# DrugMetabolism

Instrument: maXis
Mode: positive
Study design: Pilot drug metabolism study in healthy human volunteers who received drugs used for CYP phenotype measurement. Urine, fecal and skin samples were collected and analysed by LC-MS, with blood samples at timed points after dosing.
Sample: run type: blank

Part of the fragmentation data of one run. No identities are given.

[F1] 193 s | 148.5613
105.030 | 100; 106.034 | 34; 122.032 | 43; 124.961 | 26

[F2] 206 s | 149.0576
105.029 | 29; 140.944 | 6; 149.056 | 100

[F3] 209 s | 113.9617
74.935 | 7; 90.944 | 63; 97.026 | 7; 100.943 | 11; 104.921 | 7; 108.957 | 12; 111.971 | 6; 113.961 | 100

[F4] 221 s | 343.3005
105.030 | 8; 131.000 | 6; 163.073 | 66; 164.079 | 27; 165.056 | 11; 196.974 | 6; 220.906 | 6; 233.074 | 11; 239.972 | 5; 240.192 | 6; 240.232 | 100; 277.150 | 7; 302.086 | 6; 304.903 | 6; 321.862 | 7; 325.003 | 8; 325.252 | 8; 327.200 | 7; 341.273 | 5

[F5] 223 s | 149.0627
98.999 | 37; 105.030 | 46; 107.084 | 46; 132.001 | 100; 139.032 | 35

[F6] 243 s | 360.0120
92.980 | 39; 158.952 | 37; 164.076 | 39; 183.950 | 43; 212.933 | 35; 218.935 | 33; 233.946 | 51; 240.266 | 55; 267.984 | 65; 268.248 | 39; 268.302 | 61; 288.097 | 39; 296.858 | 57; 300.040 | 41; 308.178 | 100; 313.886 | 37; 316.984 | 47; 318.943 | 33; 319.110 | 33; 319.871 | 53; 327.000 | 47; 336.022 | 53; 336.917 | 55; 337.966 | 49; 340.045 | 51; 340.157 | 39; 340.900 | 39

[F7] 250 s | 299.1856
144.991 | 6; 172.968 | 11; 199.022 | 8; 212.851 | 5; 239.230 | 10; 247.083 | 6; 273.890 | 8; 275.883 | 6; 289.058 | 9; 299.184 | 100

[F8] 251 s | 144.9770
84.954 | 9; 98.982 | 5; 121.964 | 100; 122.016 | 8; 123.963 | 5; 131.956 | 20; 144.978 | 48

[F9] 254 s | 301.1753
80.945 | 49; 107.084 | 44; 166.943 | 34; 168.980 | 32; 177.064 | 36; 182.967 | 47; 189.055 | 29; 202.108 | 37; 212.946 | 31; 212.980 | 42; 237.186 | 42; 252.943 | 29; 260.968 | 64; 264.247 | 37; 297.096 | 92; 299.188 | 100

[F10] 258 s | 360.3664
91.049 | 2; 119.079 | 1; 145.084 | 1; 163.078 | 1; 226.949 | 1; 228.918 | 1; 244.961 | 1; 252.966 | 1; 254.217 | 1; 268.300 | 13; 269.074 | 1; 269.309 | 3; 280.036 | 1; 310.295 | 1; 334.865 | 1; 340.354 | 1; 341.227 | 1; 354.856 | 1; 358.360 | 1; 360.363 | 100

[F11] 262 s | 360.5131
91.050 | 19; 117.067 | 10; 119.082 | 27; 163.077 | 16; 164.068 | 12; 186.956 | 6; 215.025 | 7; 263.824 | 6; 268.301 | 100; 270.298 | 6; 295.909 | 9; 297.085 | 9; 309.879 | 11; 314.940 | 6; 340.353 | 7; 358.229 | 7; 358.366 | 12

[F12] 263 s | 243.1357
84.953 | 3; 128.948 | 4; 130.963 | 2; 149.001 | 3; 154.122 | 3; 156.040 | 5; 184.941 | 3; 185.982 | 4; 186.985 | 3; 199.048 | 3; 216.056 | 3; 219.991 | 4; 220.959 | 3; 225.137 | 3; 243.134 | 100

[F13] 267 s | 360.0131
91.046 | 10; 119.079 | 22; 148.987 | 9; 243.038 | 12; 244.975 | 12; 268.298 | 100; 279.040 | 12; 280.022 | 16; 281.922 | 12; 282.958 | 7; 313.181 | 8; 343.209 | 7; 351.884 | 8

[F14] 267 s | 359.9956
91.048 | 35; 163.072 | 10; 175.042 | 10; 176.970 | 12; 195.074 | 10; 197.014 | 12; 208.094 | 9; 220.906 | 10; 236.000 | 13; 259.087 | 18; 268.301 | 100; 269.306 | 53; 283.023 | 14; 287.125 | 18; 314.012 | 19; 318.126 | 14; 320.964 | 15; 321.981 | 19; 335.861 | 13; 355.849 | 11; 358.142 | 13; 358.365 | 20

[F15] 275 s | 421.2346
140.000 | 4; 156.986 | 4; 179.051 | 6; 192.996 | 5; 251.124 | 5; 257.881 | 5; 265.255 | 7; 287.828 | 11; 321.116 | 6; 321.148 | 23; 332.185 | 6; 338.110 | 4; 351.026 | 7; 365.144 | 4; 367.779 | 6; 374.845 | 4; 375.228 | 7; 383.010 | 6; 421.236 | 100

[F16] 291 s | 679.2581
181.083 | 6; 206.917 | 8; 221.141 | 10; 225.055 | 5; 243.098 | 5; 287.010 | 5; 287.931 | 7; 304.750 | 10; 337.104 | 43; 338.111 | 7; 365.138 | 100; 366.135 | 23; 367.142 | 12; 379.323 | 6; 391.084 | 5; 441.260 | 5; 470.140 | 6; 489.139 | 6; 514.795 | 6; 517.291 | 5; 589.018 | 6; 599.002 | 6; 601.197 | 6; 622.153 | 6; 635.896 | 5; 667.307 | 5; 677.455 | 8

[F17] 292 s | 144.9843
121.964 | 100; 123.966 | 5; 131.959 | 23

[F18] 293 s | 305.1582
105.031 | 12; 115.987 | 11; 153.001 | 9; 218.026 | 6; 256.869 | 9; 283.004 | 7; 286.026 | 9; 287.963 | 7; 305.158 | 100

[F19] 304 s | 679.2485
148.060 | 6; 207.111 | 5; 283.888 | 6; 289.109 | 4; 313.048 | 4; 337.107 | 53; 337.278 | 9; 338.107 | 25; 338.870 | 4; 339.108 | 6; 355.180 | 6; 365.135 | 100; 366.144 | 33; 367.147 | 6; 406.108 | 5; 418.934 | 4; 481.282 | 4; 506.978 | 5; 539.924 | 5; 543.072 | 5; 574.061 | 5; 605.916 | 7; 634.340 | 5; 677.470 | 4

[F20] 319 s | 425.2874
119.087 | 5; 134.982 | 4; 149.131 | 5; 152.972 | 3; 179.071 | 5; 189.018 | 5; 197.077 | 5; 237.216 | 5; 296.185 | 4; 315.121 | 6; 323.143 | 6; 365.133 | 8; 382.227 | 4; 385.143 | 8; 390.357 | 4; 404.834 | 5; 407.366 | 4; 421.789 | 5; 423.231 | 8; 425.287 | 100

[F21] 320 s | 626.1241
622.028 | 12; 623.033 | 100; 624.033 | 13

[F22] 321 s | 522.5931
83.041 | 2; 97.098 | 3; 144.072 | 2; 180.146 | 2; 213.149 | 2; 268.308 | 3; 270.321 | 2; 283.027 | 3; 298.268 | 2; 311.106 | 3; 337.097 | 3; 347.147 | 2; 356.203 | 4; 356.827 | 2; 360.023 | 3; 377.296 | 3; 381.286 | 3; 419.348 | 2; 442.328 | 2; 444.180 | 2; 485.363 | 3; 488.161 | 2; 489.296 | 2; 499.997 | 3; 512.653 | 2; 519.410 | 3; 520.445 | 4; 522.600 | 100

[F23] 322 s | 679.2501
175.875 | 8; 179.009 | 10; 183.850 | 10; 202.145 | 8; 237.191 | 10; 251.123 | 7; 287.259 | 8; 317.031 | 8; 335.088 | 7; 337.109 | 40; 338.118 | 12; 363.304 | 8; 364.133 | 7; 365.133 | 100; 366.139 | 44; 367.124 | 10; 369.353 | 10; 375.096 | 8; 405.308 | 7; 426.311 | 8; 457.333 | 8; 469.104 | 7; 511.223 | 8; 523.775 | 7; 567.923 | 7; 568.475 | 8; 666.259 | 7; 677.395 | 9

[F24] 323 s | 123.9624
83.056 | 23; 116.970 | 11; 123.961 | 100

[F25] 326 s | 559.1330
167.127 | 2; 222.061 | 2; 223.066 | 3; 224.065 | 2; 225.056 | 2; 233.078 | 3; 285.051 | 2; 301.065 | 1; 319.110 | 3; 333.158 | 2; 337.106 | 1; 345.097 | 3; 357.062 | 4; 371.110 | 3; 373.097 | 4; 375.096 | 1; 392.128 | 2; 395.950 | 2; 432.073 | 1; 447.173 | 2; 477.402 | 1; 501.353 | 1; 537.272 | 2; 544.170 | 2; 556.357 | 2; 556.427 | 3; 557.578 | 2; 559.131 | 100

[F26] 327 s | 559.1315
179.102 | 1; 223.062 | 2; 225.062 | 6; 237.098 | 1; 241.010 | 1; 241.045 | 1; 267.065 | 2; 287.010 | 3; 299.064 | 1; 299.088 | 2; 301.180 | 1; 344.039 | 1; 355.068 | 1; 358.067 | 2; 365.123 | 1; 371.090 | 2; 373.097 | 4; 374.107 | 3; 375.069 | 1; 375.127 | 2; 413.054 | 1; 427.296 | 1; 440.086 | 1; 464.928 | 2; 480.256 | 1; 518.163 | 2; 557.310 | 2; 559.132 | 100

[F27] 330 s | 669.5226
115.969 | 6; 122.106 | 6; 186.125 | 7; 197.015 | 5; 241.089 | 6; 309.281 | 5; 311.299 | 8; 323.693 | 6; 353.129 | 8; 382.196 | 6; 415.229 | 5; 416.705 | 7; 430.092 | 7; 440.974 | 5; 447.294 | 6; 507.426 | 9; 543.435 | 7; 583.419 | 7; 625.965 | 5; 648.776 | 5; 653.497 | 9; 667.070 | 10; 667.109 | 11; 667.392 | 6; 667.445 | 16; 667.549 | 5; 667.782 | 10; 669.528 | 100

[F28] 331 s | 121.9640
121.962 | 100

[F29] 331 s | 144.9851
121.963 | 100; 131.958 | 14

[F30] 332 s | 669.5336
158.133 | 3; 194.145 | 4; 195.104 | 3; 200.136 | 3; 206.026 | 3; 287.009 | 3; 300.290 | 3; 311.291 | 5; 333.281 | 3; 339.232 | 11; 340.205 | 3; 340.238 | 5; 353.175 | 3; 355.061 | 3; 416.231 | 6; 424.294 | 3; 429.294 | 4; 507.411 | 13; 508.412 | 4; 586.379 | 3; 641.392 | 3; 643.588 | 5; 666.795 | 10; 667.392 | 5; 667.457 | 5; 667.515 | 9; 667.758 | 4; 669.524 | 100

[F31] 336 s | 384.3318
122.032 | 5; 123.963 | 6; 167.202 | 5; 177.163 | 5; 197.071 | 5; 207.893 | 5; 233.886 | 5; 235.103 | 3; 235.124 | 3; 257.098 | 5; 311.069 | 5; 324.092 | 3; 338.341 | 13; 344.063 | 4; 382.118 | 5; 382.307 | 5; 382.439 | 5; 384.330 | 100

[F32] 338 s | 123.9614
121.962 | 17; 123.959 | 100

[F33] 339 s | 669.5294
157.100 | 4; 194.996 | 10; 217.103 | 6; 243.104 | 4; 283.268 | 11; 311.287 | 5; 337.103 | 6; 339.229 | 10; 340.202 | 4; 359.025 | 4; 369.806 | 4; 383.313 | 4; 385.029 | 5; 429.090 | 6; 507.413 | 5; 507.479 | 4; 550.455 | 4; 583.403 | 5; 601.492 | 6; 622.386 | 4; 644.589 | 6; 666.142 | 4; 666.454 | 5; 666.783 | 4; 667.108 | 9; 667.465 | 15; 667.789 | 38; 669.526 | 100

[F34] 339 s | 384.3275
116.948 | 4; 169.073 | 5; 181.028 | 3; 211.095 | 6; 224.879 | 4; 256.232 | 4; 265.014 | 4; 284.959 | 4; 287.229 | 4; 324.329 | 4; 332.696 | 6; 338.341 | 22; 339.346 | 4; 382.335 | 3; 382.443 | 5; 384.327 | 100

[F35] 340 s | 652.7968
117.089 | 11; 337.104 | 100; 338.108 | 26; 339.104 | 5

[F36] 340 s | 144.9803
121.963 | 100; 131.958 | 15; 144.980 | 29

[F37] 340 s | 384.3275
92.045 | 4; 97.065 | 3; 123.039 | 5; 155.974 | 3; 156.137 | 3; 268.081 | 6; 324.323 | 3; 325.173 | 4; 338.340 | 8; 340.135 | 4; 345.262 | 4; 366.378 | 3; 382.068 | 4; 384.333 | 100

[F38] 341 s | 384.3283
99.074 | 4; 128.106 | 4; 129.027 | 3; 218.014 | 5; 224.095 | 5; 322.309 | 3; 324.332 | 5; 327.206 | 4; 327.934 | 3; 337.346 | 4; 339.150 | 4; 382.400 | 3; 384.329 | 100

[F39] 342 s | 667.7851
138.102 | 7; 139.114 | 7; 157.101 | 7; 164.091 | 9; 166.121 | 9; 179.000 | 9; 204.151 | 9; 262.137 | 11; 311.296 | 10; 337.104 | 26; 339.231 | 25; 359.024 | 9; 370.231 | 8; 467.323 | 10; 507.422 | 29; 508.418 | 10; 516.953 | 8; 567.387 | 8; 643.588 | 20; 645.598 | 11; 651.504 | 16; 664.560 | 10; 664.633 | 18; 665.457 | 10; 665.529 | 9; 665.583 | 11; 666.236 | 13; 667.792 | 100

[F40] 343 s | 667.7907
121.012 | 18; 171.014 | 18; 175.073 | 18; 175.131 | 37; 176.136 | 23; 180.967 | 21; 193.024 | 16; 214.006 | 18; 286.863 | 34; 312.293 | 18; 339.223 | 100; 391.292 | 23; 429.278 | 26; 429.334 | 17; 435.262 | 21; 456.238 | 19; 499.197 | 21; 507.423 | 99; 508.426 | 32; 567.383 | 43; 580.532 | 18; 583.392 | 19; 644.570 | 17; 664.580 | 37; 665.196 | 36; 665.555 | 18; 665.643 | 34; 667.791 | 88

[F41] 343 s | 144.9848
121.963 | 100; 123.963 | 5; 131.960 | 20

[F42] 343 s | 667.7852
117.086 | 6; 123.075 | 7; 166.085 | 8; 198.008 | 6; 214.959 | 8; 233.179 | 6; 293.186 | 7; 299.217 | 6; 306.678 | 6; 334.906 | 8; 339.231 | 12; 340.230 | 9; 341.208 | 6; 380.246 | 6; 404.744 | 6; 459.813 | 6; 507.415 | 14; 508.415 | 6; 516.657 | 7; 531.346 | 10; 568.384 | 7; 643.300 | 9; 643.583 | 18; 646.607 | 6; 664.620 | 9; 665.585 | 6; 665.620 | 6; 667.790 | 100

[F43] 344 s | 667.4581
81.026 | 10; 113.099 | 9; 117.085 | 12; 137.105 | 10; 166.123 | 10; 210.120 | 8; 219.050 | 9; 221.119 | 10; 267.094 | 10; 339.228 | 31; 349.213 | 10; 359.036 | 8; 376.273 | 9; 392.345 | 11; 396.235 | 8; 429.092 | 9; 438.294 | 13; 507.414 | 33; 508.407 | 14; 543.265 | 11; 601.484 | 10; 616.516 | 9; 624.377 | 9; 643.591 | 19; 648.748 | 10; 664.555 | 9; 665.466 | 9; 667.454 | 100

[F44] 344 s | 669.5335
113.128 | 5; 117.098 | 4; 174.122 | 5; 180.985 | 6; 210.988 | 5; 311.301 | 6; 339.229 | 15; 340.232 | 7; 355.064 | 5; 365.134 | 4; 386.157 | 6; 389.263 | 4; 391.305 | 5; 392.315 | 4; 397.227 | 7; 415.236 | 5; 429.084 | 4; 484.361 | 5; 508.440 | 4; 509.412 | 7; 521.636 | 5; 601.476 | 6; 651.513 | 4; 652.524 | 4; 667.311 | 5; 667.456 | 23; 667.788 | 46; 669.526 | 100

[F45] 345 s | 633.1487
110.069 | 2; 224.075 | 2; 261.118 | 2; 299.055 | 2; 301.060 | 5; 303.028 | 2; 337.110 | 3; 355.062 | 4; 356.065 | 4; 357.079 | 3; 358.077 | 3; 361.016 | 3; 371.100 | 4; 372.103 | 2; 373.086 | 3; 373.123 | 2; 383.123 | 2; 397.962 | 2; 445.137 | 2; 447.073 | 2; 447.128 | 3; 485.320 | 2; 614.177 | 2; 616.233 | 3; 630.447 | 2; 630.529 | 4; 631.183 | 2; 633.151 | 100

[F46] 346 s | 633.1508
82.935 | 2; 137.104 | 2; 175.137 | 2; 182.967 | 2; 225.063 | 3; 226.047 | 2; 227.032 | 3; 261.129 | 3; 299.068 | 2; 325.996 | 3; 355.080 | 2; 356.068 | 3; 357.074 | 3; 357.200 | 2; 358.060 | 2; 361.024 | 2; 363.026 | 2; 371.107 | 6; 373.104 | 6; 374.074 | 2; 376.093 | 3; 410.862 | 2; 431.081 | 2; 445.121 | 2; 446.981 | 2; 447.110 | 2; 567.471 | 2; 633.150 | 100

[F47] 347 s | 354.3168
75.021 | 12; 89.038 | 7; 95.012 | 6; 99.057 | 7; 111.077 | 7; 113.084 | 6; 131.085 | 9; 147.084 | 6; 177.126 | 9; 181.040 | 9; 186.985 | 8; 215.167 | 6; 223.098 | 9; 229.079 | 9; 231.218 | 6; 238.110 | 7; 263.041 | 7; 265.146 | 6; 283.118 | 8; 294.277 | 7; 313.295 | 62; 314.291 | 14; 328.133 | 6; 329.296 | 7; 331.303 | 100; 332.308 | 26; 352.212 | 6; 354.320 | 49

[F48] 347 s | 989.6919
99.076 | 4; 168.107 | 4; 282.149 | 4; 321.244 | 4; 337.109 | 4; 428.150 | 5; 474.786 | 4; 587.459 | 4; 589.379 | 5; 635.353 | 3; 643.533 | 5; 645.053 | 4; 668.445 | 5; 683.378 | 3; 737.020 | 5; 739.015 | 4; 771.955 | 3; 823.968 | 4; 852.507 | 3; 853.554 | 4; 907.499 | 3; 911.600 | 5; 979.211 | 5; 984.487 | 6; 987.188 | 9; 987.689 | 6; 988.169 | 5; 989.687 | 100

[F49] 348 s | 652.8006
108.084 | 5; 117.089 | 10; 137.104 | 8; 166.128 | 12; 175.131 | 5; 177.118 | 4; 185.113 | 4; 186.124 | 6; 195.148 | 5; 195.805 | 8; 215.146 | 7; 233.178 | 7; 337.104 | 100; 338.113 | 20; 389.250 | 6; 447.299 | 5

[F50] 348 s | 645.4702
99.075 | 9; 108.084 | 39; 115.071 | 25; 116.074 | 8; 117.087 | 100; 124.091 | 8; 137.107 | 24; 157.116 | 9; 157.130 | 10; 166.126 | 9; 171.014 | 8; 175.132 | 42; 176.134 | 9; 195.150 | 7; 211.052 | 7; 213.104 | 8; 233.174 | 38; 262.199 | 17; 291.213 | 9; 336.201 | 8; 337.111 | 11; 338.907 | 7; 409.300 | 7; 425.303 | 9; 587.471 | 10; 642.648 | 7; 643.454 | 8; 643.564 | 19

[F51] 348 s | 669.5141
99.095 | 5; 248.165 | 6; 265.219 | 5; 282.063 | 5; 309.208 | 5; 311.295 | 6; 325.198 | 4; 337.102 | 5; 338.027 | 7; 339.230 | 20; 341.230 | 8; 369.354 | 4; 415.234 | 4; 507.419 | 6; 508.426 | 8; 525.860 | 6; 583.412 | 5; 602.482 | 4; 627.225 | 7; 638.460 | 6; 653.508 | 6; 655.277 | 5; 662.573 | 4; 666.785 | 9; 667.106 | 5; 667.457 | 68; 667.788 | 80; 669.520 | 100
